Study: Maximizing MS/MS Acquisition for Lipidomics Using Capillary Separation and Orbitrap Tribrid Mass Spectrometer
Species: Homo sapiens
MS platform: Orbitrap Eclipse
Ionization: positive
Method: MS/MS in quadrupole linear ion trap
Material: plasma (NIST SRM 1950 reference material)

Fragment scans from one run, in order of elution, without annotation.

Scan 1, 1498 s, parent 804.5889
(86.0611,13) (146.9821,21) (184.0820,14) (313.3351,5)
(489.2451,2) (599.5850,9) (621.5490,100) (745.5051,28)

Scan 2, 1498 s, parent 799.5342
(124.9180,3) (184.0840,100) (185.0320,18) (185.9990,19)
(186.9680,4) (294.2731,6) (381.3120,7) (502.2730,6)
(617.4390,5) (741.4111,9)

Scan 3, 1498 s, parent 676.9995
(386.8030,48) (401.4391,19) (428.7910,33) (443.8101,22)
(470.7870,50) (485.8460,31) (510.8710,15) (512.9270,48)
(527.9291,22) (554.9030,100)

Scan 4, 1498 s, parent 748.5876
(68.9971,14) (81.0590,12) (83.1050,17) (95.0950,9)
(97.1030,15) (111.1400,10) (184.0641,100) (286.2100,7)
(609.5541,55) (733.4030,62)

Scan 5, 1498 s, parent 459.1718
(73.0180,39) (148.8720,72) (159.0250,54) (167.0380,66)
(225.0360,94) (225.7760,37) (227.1041,96) (239.0810,48)
(301.0020,100) (384.3490,54)

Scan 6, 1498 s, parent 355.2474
(56.9530,10) (73.0210,49) (91.0011,70) (95.1160,5)
(109.0960,6) (249.2330,10) (267.0690,9) (268.8751,16)
(284.9970,100) (302.9230,4)

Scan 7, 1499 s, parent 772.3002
(69.0360,20) (83.0851,22) (97.1340,22) (184.0970,93)
(198.1020,21) (294.2670,20) (490.0121,100) (533.9371,26)
(648.6201,27) (728.3251,63)

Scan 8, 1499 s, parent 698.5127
(148.9810,17) (166.9830,14) (221.0990,31) (225.0551,34)
(239.0070,43) (295.1400,31) (298.9510,24) (335.2380,100)
(364.3360,31) (369.0100,18)

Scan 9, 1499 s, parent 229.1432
(54.9420,12) (56.9890,7) (69.0030,25) (83.0160,8)
(87.9330,13) (100.0770,100) (108.0100,7) (114.0660,18)
(115.0720,13) (150.9400,8)

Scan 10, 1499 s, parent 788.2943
(86.0861,9) (163.9940,4) (184.0840,100) (185.1151,41)
(186.0811,46) (187.0690,9) (310.1610,3) (605.5460,3)
(647.5480,10) (729.5550,4)

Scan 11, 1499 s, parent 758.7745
(86.9820,19) (95.8670,4) (99.0790,9) (100.0100,7)
(127.8400,7) (183.8770,100) (478.3930,7) (496.3980,15)
(502.3530,7) (575.5770,7)

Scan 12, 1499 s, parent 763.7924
(121.0080,5) (163.9561,10) (184.0670,100) (185.0811,52)
(186.0430,65) (187.0780,23) (188.0661,7) (600.5511,8)
(622.5590,38) (720.5170,10)

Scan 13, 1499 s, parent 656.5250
(79.0860,31) (81.0670,31) (83.0721,31) (147.1400,24)
(268.1230,30) (335.0831,33) (336.2930,48) (337.2671,95)
(338.2710,100) (622.4460,29)

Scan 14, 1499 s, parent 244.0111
(54.9841,87) (56.9510,5) (73.0270,23) (83.1031,100)
(111.9911,5) (132.1610,6) (134.9541,4) (159.9400,22)
(187.8960,4) (215.9070,7)

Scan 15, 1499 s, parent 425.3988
(57.0380,25) (67.0441,100) (71.0230,26) (85.0070,70)
(95.0670,38) (99.0020,14) (113.0451,77) (131.0641,15)
(355.9020,12) (369.3970,9)

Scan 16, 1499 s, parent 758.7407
(86.9830,8) (184.0430,36) (184.7840,100) (497.3730,2)

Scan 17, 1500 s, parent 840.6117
(124.9570,9) (147.0520,13) (184.0910,100) (267.8330,6)
(363.1460,8) (478.3560,14) (635.5520,6) (657.4681,65)
(781.5731,57) (840.6180,18)

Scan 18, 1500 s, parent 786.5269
(184.0090,96) (184.9810,100) (185.9790,38)

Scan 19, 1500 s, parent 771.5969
(86.0281,3) (146.9651,22) (184.0101,100) (185.1171,15)
(341.2971,4) (625.5421,6) (647.5840,75)

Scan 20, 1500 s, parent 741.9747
(86.0430,11) (91.1101,9) (184.0081,100) (185.0701,35)
(186.1010,22) (313.2280,22) (314.3370,24) (536.9901,10)
(600.5181,60) (601.4260,20)

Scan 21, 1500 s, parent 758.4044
(95.8620,20) (97.1190,16) (98.0240,27) (105.1260,39)
(185.9680,8) (478.4070,42) (496.4000,100) (502.4060,46)
(520.4530,12) (575.5441,45)

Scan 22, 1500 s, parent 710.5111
(95.1140,13) (97.0301,9) (121.1060,13) (184.1021,10)
(203.1220,12) (252.2751,24) (269.1920,13) (285.2230,11)
(350.1840,65) (361.3160,100)

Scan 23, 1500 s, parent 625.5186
(67.0240,42) (81.0820,68) (83.0991,44) (91.1141,56)
(93.1040,41) (95.0711,85) (109.0950,46) (119.1090,40)
(131.1151,39) (339.3141,100)

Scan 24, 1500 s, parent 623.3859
(78.9320,9) (81.0381,12) (91.0000,9) (95.0760,11)
(131.0401,11) (145.0300,10) (399.1560,13) (455.2061,78)
(511.2671,100) (567.3231,83)

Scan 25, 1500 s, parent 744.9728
(184.0300,100) (184.9940,18) (469.7281,5) (497.8510,13)
(512.8940,6) (539.0890,4) (540.0010,22) (621.2690,5)
(621.6210,25) (621.9731,14)

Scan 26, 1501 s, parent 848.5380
(86.0800,27) (184.0560,100) (571.3990,10) (575.5120,19)
(597.5080,37) (665.3800,26) (665.7711,14) (721.5161,36)
(780.6360,28) (789.5860,25)

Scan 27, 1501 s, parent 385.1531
(221.0710,23) (223.0480,37) (224.9991,63) (226.0110,27)
(227.0430,100) (239.1510,24) (240.9670,45) (298.9760,26)
(301.0561,24) (358.8160,23)

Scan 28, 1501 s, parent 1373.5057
(460.7270,28) (489.9401,23) (545.0170,37) (604.9050,27)
(607.0270,23) (615.8600,67) (646.7670,22) (647.8760,100)
(674.8400,59) (675.2790,35)

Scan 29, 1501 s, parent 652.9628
(383.9310,19) (398.7990,27) (425.7530,32) (426.2290,21)
(467.8260,70) (482.9020,55) (510.0130,80) (524.9880,58)
(551.9970,100) (583.9501,33)

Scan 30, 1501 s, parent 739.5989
(81.0531,5) (95.1080,6) (109.1241,4) (119.1121,4)
(184.0840,7) (203.2390,5) (313.3470,33) (314.3280,27)
(599.5710,8) (600.5941,100)

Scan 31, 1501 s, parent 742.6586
(95.1311,6) (184.0101,59) (203.2470,5) (313.2560,22)
(314.2971,23) (315.2870,12) (570.5870,6) (599.5760,8)
(600.5660,10) (601.5600,100)

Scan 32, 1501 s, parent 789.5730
(86.0620,6) (184.0611,100) (185.0011,39) (186.0680,49)
(187.0571,13) (188.1880,5) (648.4740,14) (730.5170,6)
(746.5220,6) (789.5720,15)

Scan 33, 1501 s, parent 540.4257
(89.1131,7) (133.0901,5) (266.2250,11) (283.2430,15)
(284.0900,13) (302.3110,5) (340.3080,100) (522.2050,6)
(522.5760,78) (523.2500,7)

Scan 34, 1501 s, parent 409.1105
(56.9980,36) (71.0590,16) (81.0800,23) (95.0710,36)
(107.1281,19) (109.0600,50) (162.8921,18) (229.0390,100)
(271.1641,43) (391.2130,25)

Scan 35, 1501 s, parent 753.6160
(86.1050,5) (184.0961,100) (185.0641,19) (186.0690,8)
(570.6250,33)

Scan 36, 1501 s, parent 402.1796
(99.0760,93) (221.0960,36) (222.0350,56) (225.0341,84)
(226.0181,100) (239.1540,62) (240.0190,70) (296.1580,93)
(300.0630,40) (347.1990,51)

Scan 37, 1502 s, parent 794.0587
(124.9820,3) (146.9920,2) (184.0240,100) (185.0231,25)
(186.1140,13) (597.5370,4)

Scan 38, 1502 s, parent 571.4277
(69.0600,9) (81.0930,12) (85.0720,10) (109.1291,12)
(225.1930,9) (272.3010,9) (273.2980,9) (403.3510,10)
(459.3470,100) (515.3911,53)

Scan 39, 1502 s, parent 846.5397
(86.1181,27) (162.8800,25) (184.1280,100) (185.1150,6)
(186.0960,5) (238.9060,4) (299.0741,4) (345.2901,4)
(663.4130,50) (787.4790,28)

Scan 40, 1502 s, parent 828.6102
(86.0650,7) (147.0030,5) (184.0591,100) (185.0220,13)
(645.5480,3) (646.6090,19) (770.4821,5)

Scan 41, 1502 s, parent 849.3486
(86.0540,41) (184.0350,100) (198.0050,22) (223.9581,23)
(576.6570,44) (666.3690,96) (666.7360,72) (772.3550,33)
(781.5620,35) (790.4880,55)

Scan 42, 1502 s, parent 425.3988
(56.9790,4) (81.1001,4) (111.1130,2) (121.1050,13)
(139.0780,29) (149.0240,3) (157.0670,3) (167.0750,2)
(185.1640,23) (203.1091,100)

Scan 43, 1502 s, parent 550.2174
(221.0890,33) (222.1210,39) (227.0600,27) (239.1690,36)
(240.1870,40) (241.0180,37) (356.8250,38) (384.7870,100)
(426.8050,100) (468.9180,43)

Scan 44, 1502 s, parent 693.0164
(385.9340,20) (401.4231,20) (446.9561,34) (484.9581,22)
(510.9871,24) (511.4220,24) (512.0031,40) (553.9140,100)
(554.2731,84) (636.0660,32)

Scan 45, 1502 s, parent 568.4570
(102.1240,3) (123.0880,18) (184.1021,11) (311.2910,11)
(368.4190,100) (369.0360,4) (450.5430,3) (512.2800,4)
(515.4641,5) (550.3810,5)

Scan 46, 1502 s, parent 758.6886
(87.0020,22) (125.8930,10) (183.9370,100) (496.4110,3)
(497.4090,4) (576.5740,3)

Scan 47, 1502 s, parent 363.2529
(56.9790,20) (149.0101,9) (251.0621,100) (307.1100,51)

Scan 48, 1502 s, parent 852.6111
(70.9870,3) (86.0250,11) (125.0911,3) (184.0331,100)
(502.3960,19) (504.1370,2) (504.4740,5) (570.4720,6)
(572.3691,2) (806.5530,4)

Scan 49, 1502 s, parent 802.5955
(86.0441,11) (146.9290,3) (184.0710,100) (619.5910,14)
(661.5981,2)

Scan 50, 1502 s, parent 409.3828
(57.0360,49) (69.0131,32) (80.9550,43) (95.0891,52)
(111.0370,46) (135.0811,48) (228.9850,100) (231.2721,32)
(271.0150,43) (391.3751,34)

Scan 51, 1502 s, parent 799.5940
(86.0861,7) (184.0831,100) (185.1010,36) (186.0331,24)
(187.0251,3)

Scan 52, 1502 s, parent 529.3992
(102.0730,3) (104.1271,63) (184.0621,100) (258.0750,2)
(346.4190,2) (511.4250,12)

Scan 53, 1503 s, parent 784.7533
(99.0780,17) (99.9650,19) (105.0680,9) (106.9150,8)
(127.9750,10) (184.0660,100) (502.3621,13) (504.3741,13)
(522.4400,26) (601.5510,12)

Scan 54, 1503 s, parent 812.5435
(86.0681,5) (124.9680,3) (184.0891,100) (185.0500,36)
(186.0531,23) (187.0421,3)

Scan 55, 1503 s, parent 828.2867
(86.0571,10) (124.9831,2) (146.9670,9) (184.0690,100)
(572.0880,3) (623.7780,2) (645.5811,43) (769.6170,8)

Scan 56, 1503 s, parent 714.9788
(384.7260,91) (426.7101,100) (441.7470,55) (468.9041,68)
(483.7881,54) (510.7980,99) (511.1461,45) (543.0560,40)
(578.9620,58) (606.0341,54)

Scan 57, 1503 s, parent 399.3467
(56.9680,100) (71.0770,44) (84.9490,47) (88.0840,42)
(101.0810,53) (128.9251,39) (249.1470,77) (267.0811,65)
(277.1560,49) (356.8580,36)

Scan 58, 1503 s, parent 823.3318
(86.0630,11) (104.0640,2) (124.9151,4) (164.9020,3)
(184.0401,100) (184.9971,18) (186.1280,4) (502.2461,4)
(504.5110,6) (524.4891,4)

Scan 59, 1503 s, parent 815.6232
(86.0650,25) (146.9230,21) (184.0770,49) (185.1590,7)
(185.9751,11) (610.5500,13) (631.5920,8) (632.5300,91)
(755.4841,9) (756.5530,100)

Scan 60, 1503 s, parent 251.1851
(56.9030,62) (58.9841,100) (59.9640,29) (96.1031,23)
(98.9281,23) (101.0631,41) (150.0260,47) (196.0740,92)
(234.0550,47) (235.0970,100)
